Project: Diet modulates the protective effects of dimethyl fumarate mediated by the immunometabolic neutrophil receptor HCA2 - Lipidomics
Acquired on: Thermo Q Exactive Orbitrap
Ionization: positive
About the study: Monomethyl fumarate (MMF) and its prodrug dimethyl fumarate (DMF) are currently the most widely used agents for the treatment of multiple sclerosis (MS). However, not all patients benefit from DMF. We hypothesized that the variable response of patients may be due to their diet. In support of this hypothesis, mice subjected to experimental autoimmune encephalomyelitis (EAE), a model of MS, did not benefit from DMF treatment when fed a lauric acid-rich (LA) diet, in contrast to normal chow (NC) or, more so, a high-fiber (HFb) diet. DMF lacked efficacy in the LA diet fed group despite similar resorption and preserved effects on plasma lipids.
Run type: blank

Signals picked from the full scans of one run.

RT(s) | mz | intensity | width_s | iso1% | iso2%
1003 | 517.465 | 3.2e4 | 11 | - | -
1005 | 671.527 | 4.2e4 | 9 | 56 | -
1006 | 767.625 | 1.5e5 | 9 | 54 | 14
1006 | 732.837 | 4.4e4 | 9 | 60 | -
1008 | 702.641 | 3.0e4 | 14 | 51 | -
1008 | 790.718 | 2.5e4 | 11 | 55 | -
1008 | 676.627 | 2.4e4 | 12 | 49 | -
1010 | 732.653 | 9.7e4 | 11 | 53 | 15
1010 | 692.660 | 4.5e4 | 11 | 45 | -
1010 | 1219.375 | 3.5e4 | 8 | 100 | 73
1010 | 1218.375 | 2.7e4 | 9 | - | -
1010 | 572.529 | 2.2e4 | 14 | - | -
1011 | 1051.732 | 2.2e4 | 9 | - | -
1013 | 706.635 | 5.2e4 | 14 | 57 | -
1013 | 684.653 | 3.2e4 | 11 | 47 | -
1016 | 791.604 | 4.6e4 | 33 | - | -
1018 | 1383.402 | 1.2e5 | 10 | 95 | 100
1018 | 693.547 | 5.9e4 | 10 | 45 | -
1018 | 709.543 | 5.4e4 | 13 | 41 | -
1018 | 786.647 | 3.8e4 | 28 | - | -
1018 | 590.552 | 2.8e4 | 10 | - | -
1018 | 441.298 | 2.4e4 | 240 | - | -
1020 | 949.344 | 9.0e4 | 7 | 69 | 46
1020 | 1382.401 | 9.0e4 | 10 | - | -
1020 | 722.615 | 5.5e4 | 5 | - | -
1020 | 887.252 | 5.3e4 | 7 | - | -
1020 | 671.565 | 5.3e4 | 11 | - | -
1020 | 567.477 | 4.4e4 | 11 | 52 | -
1020 | 743.594 | 4.0e4 | 5 | - | -
1020 | 1060.802 | 3.7e4 | 9 | - | -
1020 | 828.893 | 2.8e4 | 12 | - | -
1020 | 847.500 | 2.8e4 | 13 | - | -
1020 | 761.222 | 2.5e4 | 21 | - | -
1020 | 1049.761 | 2.5e4 | 8 | - | -
1020 | 792.607 | 2.3e4 | 27 | - | -
1020 | 642.877 | 2.3e4 | 31 | - | -
1020 | 591.553 | 2.2e4 | 7 | - | -
1021 | 962.336 | 2.2e5 | 5 | 86 | 55
1021 | 961.337 | 1.7e5 | 5 | - | -
1021 | 921.408 | 1.4e5 | 8 | 81 | 51
1021 | 921.216 | 1.4e5 | 8 | - | -
1021 | 738.640 | 1.0e5 | 8 | 40 | 28
1021 | 902.694 | 9.7e4 | 12 | 57 | 21
1021 | 921.389 | 9.3e4 | 9 | - | -
1021 | 633.542 | 7.7e4 | 8 | - | -
1021 | 948.343 | 7.6e4 | 9 | - | -
1021 | 721.614 | 6.6e4 | 8 | - | -
1021 | 341.108 | 4.9e4 | 11 | - | -
1021 | 630.604 | 4.8e4 | 11 | - | -
1021 | 923.622 | 4.6e4 | 8 | - | -
1021 | 595.508 | 4.6e4 | 18 | 49 | -
1021 | 561.506 | 3.9e4 | 127 | - | -
1021 | 394.301 | 3.8e4 | 17 | - | -
1021 | 675.555 | 3.6e4 | 22 | - | -
1021 | 815.874 | 3.6e4 | 13 | - | -
1021 | 760.586 | 3.5e4 | 141 | 49 | -
1021 | 702.590 | 3.4e4 | 18 | - | -
1021 | 1016.860 | 3.4e4 | 7 | - | -
1021 | 989.832 | 3.2e4 | 11 | - | -
1021 | 913.788 | 3.0e4 | 10 | - | -
1021 | 1128.787 | 2.8e4 | 11 | - | -
1021 | 482.406 | 2.8e4 | 21 | - | -
1021 | 785.871 | 2.7e4 | 15 | - | -
1021 | 369.121 | 2.6e4 | 5 | - | -
1021 | 259.090 | 2.3e4 | 33 | - | -
1021 | 774.273 | 2.2e4 | 12 | - | -
1022 | 907.649 | 9.6e4 | 12 | 71 | -
1022 | 991.804 | 4.6e4 | 14 | - | -
1022 | 666.602 | 3.7e4 | 6 | - | -
1022 | 610.186 | 3.4e4 | 24 | - | -
1022 | 1192.792 | 3.3e4 | 15 | - | -
1022 | 636.908 | 3.1e4 | 11 | - | -
1022 | 573.525 | 2.9e4 | 21 | - | -
1022 | 921.752 | 2.9e4 | 11 | - | -
1022 | 676.866 | 2.8e4 | 28 | - | -
1022 | 513.921 | 2.3e4 | 18 | - | -
1024 | 661.538 | 1.1e5 | 10 | 40 | -
1024 | 656.583 | 7.2e4 | 12 | - | -
1024 | 1046.787 | 5.1e4 | 8 | - | -
1024 | 759.611 | 4.9e4 | 15 | 54 | -
1024 | 551.504 | 3.5e4 | 12 | - | -
1024 | 948.875 | 2.9e4 | 15 | - | -
1024 | 754.654 | 2.4e4 | 14 | - | -
1025 | 832.244 | 3.9e4 | 128 | 82 | 67
1025 | 1016.803 | 2.3e4 | 14 | - | -
1028 | 1046.778 | 4.4e4 | 7 | 49 | -
1028 | 572.527 | 3.9e4 | 13 | - | -
1028 | 1051.729 | 3.4e4 | 11 | 68 | -
1029 | 767.622 | 7.9e4 | 10 | 56 | -
1029 | 577.482 | 6.5e4 | 13 | 42 | -
1029 | 787.649 | 2.6e4 | 30 | - | -
1029 | 593.457 | 2.4e4 | 10 | - | -
1030 | 1591.447 | 2.9e5 | 7 | 117 | 103
1030 | 1590.446 | 1.7e5 | 7 | - | -
1032 | 646.614 | 3.7e4 | 10 | - | -
1032 | 746.692 | 3.5e4 | 7 | 56 | -
1032 | 624.631 | 2.1e4 | 10 | - | -
1036 | 773.632 | 3.6e4 | 6 | - | -
1039 | 945.815 | 5.7e4 | 10 | 62 | -
1041 | 773.607 | 2.4e5 | 7 | 55 | 14
1041 | 751.629 | 2.2e5 | 10 | 52 | -
1041 | 677.555 | 8.0e4 | 9 | 53 | 21
1042 | 701.551 | 9.8e4 | 9 | 48 | 16
1042 | 696.597 | 8.3e4 | 9 | 47 | 13
1042 | 690.642 | 5.6e4 | 12 | 51 | -
1042 | 768.677 | 4.0e4 | 16 | 50 | -
1042 | 746.667 | 3.4e4 | 13 | 46 | -
1042 | 668.659 | 3.3e4 | 12 | 61 | -
1042 | 717.527 | 2.2e4 | 9 | 43 | -
1044 | 727.567 | 4.6e4 | 9 | 57 | -
1044 | 705.586 | 4.6e4 | 9 | 41 | -
1044 | 722.612 | 3.3e4 | 9 | 48 | -
1044 | 1292.394 | 3.1e4 | 9 | 105 | -
1044 | 743.542 | 3.0e4 | 7 | - | -
1047 | 716.658 | 7.2e4 | 10 | 48 | -
1047 | 676.665 | 4.0e4 | 9 | 47 | -
1047 | 806.464 | 3.4e4 | 9 | 70 | 42
1048 | 805.622 | 6.2e4 | 12 | 41 | -
1048 | 800.668 | 5.1e4 | 12 | - | -
1048 | 1456.427 | 4.8e4 | 9 | 138 | -
1048 | 688.626 | 2.9e4 | 13 | 54 | -
1048 | 658.616 | 2.5e4 | 12 | - | -
1051 | 720.652 | 2.6e4 | 15 | 44 | -
1054 | 921.669 | 1.5e5 | 16 | 54 | 20
1054 | 937.644 | 3.2e4 | 29 | - | -
1056 | 916.713 | 1.1e5 | 13 | 57 | 20
1058 | 1664.461 | 1.4e5 | 10 | 154 | -
1058 | 642.604 | 5.6e4 | 10 | 50 | -
1058 | 467.410 | 5.0e4 | 10 | - | -
1058 | 663.533 | 4.3e4 | 8 | 48 | -
1060 | 684.615 | 2.3e5 | 15 | 41 | 12
1060 | 607.567 | 1.3e5 | 11 | 46 | -
1060 | 760.864 | 6.9e4 | 10 | 51 | -
1060 | 865.741 | 2.2e4 | 18 | 70 | -
1061 | 979.304 | 8.0e4 | 7 | 64 | 38
1061 | 1036.356 | 7.2e4 | 7 | 98 | 71
1061 | 1035.358 | 6.4e4 | 7 | - | -
1061 | 977.305 | 6.2e4 | 7 | - | -
1061 | 702.661 | 4.7e4 | 9 | 48 | -
1061 | 705.544 | 3.5e4 | 12 | 55 | -
1062 | 978.306 | 6.6e4 | 8 | - | -
1062 | 589.537 | 3.6e4 | 166 | - | -
1062 | 801.663 | 3.0e4 | 15 | - | -
1062 | 787.643 | 3.0e4 | 12 | - | -
1062 | 1049.764 | 2.2e4 | 8 | - | -
1062 | 495.442 | 2.2e4 | 24 | - | -
1062 | 916.797 | 2.2e4 | 11 | - | -
1064 | 591.532 | 2.4e4 | 10 | - | -
1064 | 775.598 | 2.2e4 | 78 | - | -
1065 | 913.749 | 1.4e5 | 10 | 66 | 24
1065 | 908.793 | 8.8e4 | 10 | - | -
1065 | 759.613 | 2.4e4 | 19 | - | -
1065 | 1063.778 | 2.3e4 | 15 | - | -
1065 | 1278.725 | 2.2e4 | 5 | - | -
1066 | 881.763 | 2.2e4 | 27 | - | -
1068 | 1555.087 | 2.9e4 | 8 | - | -
1069 | 935.684 | 1.2e5 | 36 | 54 | 19
1069 | 930.728 | 9.0e4 | 24 | 59 | 20
1069 | 710.633 | 3.3e4 | 23 | 45 | -
1069 | 660.629 | 2.7e4 | 11 | - | -
1069 | 951.657 | 2.3e4 | 25 | 58 | -
1071 | 715.588 | 5.2e4 | 24 | 46 | -
1071 | 591.498 | 3.0e4 | 53 | - | -
1072 | 1368.412 | 4.6e4 | 7 | 71 | 50
1074 | 529.464 | 5.8e4 | 10 | 38 | -
1074 | 885.721 | 4.9e4 | 10 | 67 | -
1074 | 880.766 | 2.7e4 | 16 | - | -
1074 | 1366.413 | 2.7e4 | 9 | 124 | -
1075 | 760.683 | 6.5e4 | 11 | 57 | -
1075 | 1531.445 | 6.4e4 | 9 | 118 | 93
1075 | 1530.445 | 4.1e4 | 9 | - | -
1075 | 720.691 | 3.0e4 | 10 | 59 | -
1078 | 835.610 | 3.2e4 | 24 | 57 | -
1079 | 819.636 | 1.6e5 | 24 | 53 | 14
1079 | 814.681 | 1.4e5 | 22 | 54 | 17
1079 | 1738.485 | 1.0e5 | 9 | 162 | -
1079 | 741.605 | 4.8e4 | 13 | 59 | -
1081 | 672.630 | 5.4e4 | 11 | 65 | -
1081 | 704.657 | 3.8e4 | 14 | 52 | -
1081 | 736.648 | 3.0e4 | 11 | 50 | -
1081 | 730.672 | 2.9e4 | 16 | 49 | -
1081 | 682.675 | 2.4e4 | 14 | 48 | -
1082 | 734.667 | 6.1e4 | 13 | 45 | -
1082 | 783.630 | 3.5e4 | 8 | 49 | -
1082 | 712.685 | 3.4e4 | 11 | 53 | -
1085 | 737.577 | 1.9e5 | 10 | 46 | 16
1085 | 732.620 | 7.3e4 | 11 | 58 | 18
1088 | 767.619 | 2.4e4 | 21 | - | -
1093 | 1110.376 | 2.9e4 | 5 | 78 | 77
1095 | 545.457 | 1.9e5 | 8 | 45 | -
1095 | 563.467 | 5.4e4 | 10 | 30 | -
1095 | 658.636 | 2.7e4 | 8 | - | -
1096 | 949.698 | 1.7e5 | 14 | 55 | 19
1096 | 944.744 | 1.3e5 | 22 | 61 | 18
1096 | 727.580 | 6.7e4 | 8 | 59 | -
1096 | 965.672 | 3.6e4 | 11 | 57 | -
1096 | 589.516 | 2.2e4 | 8 | - | -
1097 | 1812.500 | 1.1e5 | 7 | 156 | -
1097 | 749.562 | 6.4e4 | 8 | 54 | -
1097 | 1442.426 | 4.9e4 | 8 | 85 | 63
1097 | 1604.458 | 4.8e4 | 8 | 145 | -
1097 | 1440.427 | 3.0e4 | 8 | - | -
1100 | 792.654 | 9.3e4 | 8 | 56 | -
1100 | 674.644 | 5.9e4 | 11 | 47 | -
1101 | 652.662 | 3.3e4 | 11 | 47 | -
1101 | 698.632 | 2.8e4 | 30 | - | -
1101 | 724.648 | 2.4e4 | 24 | - | -
1103 | 801.661 | 5.6e4 | 14 | 51 | -
1103 | 703.588 | 4.1e4 | 32 | 55 | -
1103 | 729.604 | 3.9e4 | 24 | 40 | -
1103 | 796.706 | 3.7e4 | 12 | 55 | -
1105 | 1024.908 | 8.3e4 | 16 | 65 | 20
1105 | 745.691 | 2.7e4 | 15 | - | -
1105 | 509.458 | 2.2e4 | 26 | - | -
1108 | 833.652 | 2.2e5 | 11 | 54 | 15
1108 | 828.697 | 1.9e5 | 14 | 60 | 18
1108 | 718.672 | 7.5e4 | 15 | 52 | -
1108 | 605.514 | 7.5e4 | 11 | 38 | -
1108 | 600.559 | 5.5e4 | 9 | 47 | -
1108 | 755.620 | 5.4e4 | 24 | 43 | 60
1108 | 849.627 | 4.2e4 | 11 | 56 | -
1108 | 750.663 | 2.8e4 | 22 | 55 | -
1109 | 696.690 | 4.4e4 | 14 | 53 | -
1111 | 963.715 | 5.7e4 | 38 | - | -
1111 | 748.683 | 3.8e4 | 10 | 62 | -
1111 | 726.701 | 2.8e4 | 10 | 48 | -
1112 | 744.688 | 5.4e4 | 16 | - | -
1112 | 716.656 | 4.2e4 | 12 | 52 | -
1112 | 704.695 | 2.5e4 | 15 | - | -
1113 | 686.646 | 2.8e4 | 14 | - | -
1116 | 1886.520 | 5.3e4 | 10 | 178 | -
1116 | 781.634 | 3.2e4 | 16 | 58 | -
1116 | 953.780 | 2.6e4 | 7 | - | -
1118 | 1678.478 | 3.1e4 | 7 | 141 | -
1118 | 776.679 | 2.5e4 | 14 | - | -
1120 | 1514.445 | 2.3e4 | 6 | 139 | -
1120 | 760.906 | 2.2e4 | 173 | - | -
1122 | 495.442 | 8.6e4 | 11 | 27 | -
1122 | 941.780 | 8.1e4 | 11 | 68 | 23
1122 | 936.825 | 7.6e4 | 11 | - | -
1122 | 958.759 | 5.4e4 | 29 | 56 | -
1122 | 733.577 | 4.5e4 | 11 | 38 | -
1123 | 712.647 | 2.8e5 | 12 | 48 | 12
1123 | 937.833 | 7.4e4 | 18 | 30 | -
1123 | 947.690 | 4.6e4 | 9 | 69 | -
1123 | 964.719 | 4.0e4 | 26 | - | -
1123 | 467.410 | 3.0e4 | 12 | - | -
1123 | 750.638 | 2.7e4 | 9 | - | -
1123 | 1318.381 | 2.5e4 | 5 | 112 | 103
1123 | 839.845 | 2.3e4 | 47 | - | -
1123 | 969.674 | 2.3e4 | 7 | - | -
1123 | 1250.755 | 2.2e4 | 20 | - | -
1124 | 977.729 | 1.0e5 | 31 | 60 | -
1124 | 896.800 | 4.1e4 | 138 | - | -
1126 | 972.774 | 7.6e4 | 34 | - | -
1126 | 675.591 | 6.8e4 | 15 | 55 | -
1127 | 614.574 | 2.6e4 | 27 | - | -
1130 | 743.618 | 1.4e5 | 18 | 50 | -
1130 | 913.751 | 6.3e4 | 10 | 52 | -
1130 | 909.796 | 2.5e4 | 18 | - | -
1130 | 787.644 | 2.2e4 | 23 | - | -
1131 | 738.663 | 9.8e4 | 18 | 51 | -
1131 | 688.660 | 3.6e4 | 11 | 43 | -
1132 | 1960.536 | 4.9e4 | 8 | 189 | -
1132 | 989.788 | 2.8e4 | 10 | 152 | -
1132 | 992.286 | 2.5e4 | 6 | - | -
1134 | 732.686 | 5.3e4 | 14 | 52 | -
1134 | 710.705 | 3.3e4 | 14 | 61 | -
1134 | 718.671 | 2.7e4 | 8 | 62 | -
1135 | 863.641 | 7.9e4 | 11 | 58 | 21
1135 | 675.519 | 5.0e4 | 23 | - | -
1135 | 961.766 | 2.4e4 | 7 | - | -
1137 | 769.634 | 2.0e5 | 12 | 55 | -
1137 | 764.678 | 1.4e5 | 14 | 60 | -
1137 | 1753.499 | 5.1e4 | 7 | 129 | 105
1137 | 917.779 | 4.5e4 | 12 | 59 | -
1137 | 758.701 | 2.2e4 | 12 | - | -
1138 | 762.697 | 7.4e4 | 10 | 59 | -
1138 | 973.777 | 5.4e4 | 31 | - | -
1138 | 740.715 | 5.2e4 | 10 | 53 | -
1138 | 1123.721 | 3.1e4 | 8 | 73 | -
1138 | 1782.166 | 2.3e4 | 8 | - | -
1138 | 730.670 | 2.3e4 | 8 | - | -
1139 | 701.608 | 3.0e4 | 24 | - | -
1139 | 1589.466 | 2.9e4 | 8 | 123 | 107
1141 | 700.660 | 6.1e4 | 12 | - | -
1141 | 445.120 | 2.7e4 | 50 | - | -
1142 | 855.548 | 6.9e4 | 9 | 82 | 46
1142 | 868.726 | 3.5e4 | 21 | - | -
1143 | 790.694 | 1.1e5 | 13 | 55 | 16
1143 | 767.545 | 2.6e4 | 8 | - | -
1145 | 795.649 | 1.6e5 | 12 | 50 | -
1145 | 689.606 | 4.8e4 | 23 | - | -
1145 | 625.571 | 2.2e4 | 7 | - | -
1146 | 676.521 | 2.8e4 | 9 | - | -
1146 | 845.801 | 2.5e4 | 75 | - | -
1147 | 2035.554 | 8.7e4 | 8 | 150 | -
1147 | 1026.796 | 5.5e4 | 9 | 131 | -
1147 | 2034.552 | 4.3e4 | 5 | - | -
1149 | 1392.401 | 3.0e4 | 5 | 111 | 88
1149 | 820.474 | 2.5e4 | 6 | 80 | -
1150 | 731.618 | 1.1e5 | 23 | 56 | -
1150 | 916.797 | 2.4e4 | 79 | - | -
1151 | 726.663 | 7.2e4 | 24 | 54 | -
1151 | 991.745 | 3.3e4 | 28 | - | -
1153 | 1827.515 | 4.1e4 | 7 | 122 | -
1153 | 873.682 | 3.6e4 | 20 | 59 | -
1153 | 948.723 | 3.1e4 | 7 | - | -
1153 | 869.725 | 2.8e4 | 43 | - | -
1154 | 803.639 | 1.9e5 | 9 | 52 | 15
1154 | 798.684 | 9.3e4 | 8 | 54 | -
1157 | 757.633 | 1.6e5 | 21 | 46 | -
1157 | 752.678 | 1.1e5 | 21 | 48 | -
1157 | 1663.483 | 2.4e4 | 8 | 123 | -
1157 | 715.622 | 2.3e4 | 16 | - | -
1158 | 702.675 | 8.8e4 | 9 | 50 | -
1158 | 680.693 | 5.3e4 | 9 | 52 | -
1158 | 821.663 | 3.6e4 | 28 | - | -
1158 | 949.695 | 2.7e4 | 8 | - | -
1159 | 724.719 | 8.3e4 | 12 | 54 | -
1159 | 877.655 | 8.0e4 | 17 | 61 | -
1159 | 689.534 | 5.4e4 | 19 | 38 | -
1159 | 816.710 | 3.3e4 | 21 | 54 | -
1159 | 992.748 | 2.5e4 | 29 | - | -
1159 | 895.739 | 2.3e4 | 37 | - | -
1161 | 746.701 | 1.3e5 | 12 | 53 | 14
1161 | 2110.573 | 1.0e5 | 9 | 117 | -
1161 | 1064.305 | 7.9e4 | 9 | 121 | -
1162 | 783.648 | 2.5e5 | 21 | 52 | -
1162 | 772.716 | 6.3e4 | 11 | 51 | -
1162 | 898.714 | 6.2e4 | 8 | - | -
1162 | 694.614 | 4.6e4 | 9 | 53 | -
1162 | 732.723 | 3.1e4 | 11 | 72 | -
1162 | 881.729 | 2.9e4 | 7 | - | -
1163 | 778.693 | 1.9e5 | 20 | 54 | -
1163 | 776.711 | 4.8e4 | 11 | - | -
1163 | 609.535 | 4.4e4 | 8 | - | -
1163 | 843.670 | 2.8e4 | 5 | - | -
1163 | 986.789 | 2.7e4 | 43 | - | -
1163 | 948.819 | 2.6e4 | 107 | - | -
1163 | 799.622 | 2.5e4 | 20 | - | -
1163 | 754.729 | 2.4e4 | 8 | - | -
1165 | 744.684 | 3.9e4 | 9 | 53 | -
1165 | 1129.006 | 3.5e4 | 12 | 74 | -
1165 | 587.554 | 3.1e4 | 7 | - | -
1166 | 1023.718 | 2.0e5 | 9 | 67 | 23
1166 | 1060.802 | 5.3e4 | 15 | - | -
1166 | 1206.811 | 2.9e4 | 98 | - | -
1166 | 1798.466 | 2.8e4 | 6 | 84 | -
1166 | 976.851 | 2.2e4 | 101 | - | -
1167 | 1001.737 | 2.7e5 | 9 | 66 | 23
1167 | 809.663 | 1.7e5 | 16 | 56 | -
1167 | 899.714 | 4.9e4 | 22 | - | -
1167 | 921.753 | 4.4e4 | 44 | - | -
1167 | 1901.528 | 4.0e4 | 7 | 125 | -
1167 | 714.674 | 3.9e4 | 11 | 47 | -
1167 | 887.696 | 3.2e4 | 24 | 57 | -
1167 | 475.415 | 2.2e4 | 70 | - | -
1169 | 804.708 | 1.4e5 | 16 | 52 | -
1169 | 1466.415 | 2.9e4 | 8 | 143 | -
1169 | 533.456 | 2.2e4 | 17 | - | -
1170 | 662.908 | 6.8e4 | 238 | - | -
1170 | 1059.792 | 3.3e4 | 84 | - | -
1170 | 894.754 | 2.9e4 | 13 | - | -
1171 | 633.543 | 4.5e4 | 23 | - | -
1171 | 1737.496 | 3.3e4 | 8 | 121 | -
1173 | 1005.758 | 1.5e5 | 22 | 62 | 28
1173 | 1000.803 | 1.2e5 | 24 | 65 | -
1173 | 1100.813 | 6.5e4 | 5 | 156 | -
1173 | 2183.586 | 6.3e4 | 7 | 139 | -
1173 | 628.588 | 4.6e4 | 11 | 59 | -
1173 | 2189.588 | 3.6e4 | 7 | - | -
1173 | 1022.741 | 2.4e4 | 19 | - | -
1173 | 1016.804 | 2.3e4 | 74 | - | -
1175 | 929.566 | 2.2e5 | 10 | 75 | 47
1175 | 898.714 | 5.8e4 | 11 | - | -
1175 | 467.409 | 3.9e4 | 15 | - | -
1177 | 523.472 | 1.2e5 | 15 | - | -
1177 | 717.565 | 6.2e4 | 12 | 48 | -
1177 | 761.608 | 5.4e4 | 12 | 47 | -
1177 | 868.819 | 4.1e4 | 8 | - | -
1177 | 846.840 | 4.0e4 | 12 | 60 | -
1178 | 941.778 | 3.0e4 | 8 | 73 | -
1178 | 853.861 | 2.7e4 | 116 | - | -
1178 | 1044.835 | 2.6e4 | 15 | - | -
1180 | 787.623 | 5.5e4 | 11 | 54 | -
1180 | 815.674 | 5.0e4 | 20 | 70 | -
1180 | 924.829 | 4.7e4 | 129 | - | -
1180 | 810.718 | 4.3e4 | 15 | 62 | -
1180 | 1975.548 | 3.3e4 | 8 | 184 | -
1180 | 558.858 | 2.4e4 | 124 | - | -
1180 | 1873.479 | 2.3e4 | 7 | - | -
1181 | 835.679 | 3.7e4 | 25 | 78 | -
1181 | 936.824 | 2.5e4 | 29 | - | -
1182 | 703.621 | 1.3e5 | 12 | 47 | -
1182 | 891.669 | 1.2e5 | 17 | 55 | 24
1182 | 716.688 | 7.6e4 | 9 | 36 | -
1182 | 703.548 | 7.5e4 | 18 | 44 | -
1182 | 1124.807 | 5.8e4 | 146 | - | -
1182 | 694.707 | 5.5e4 | 8 | - | -
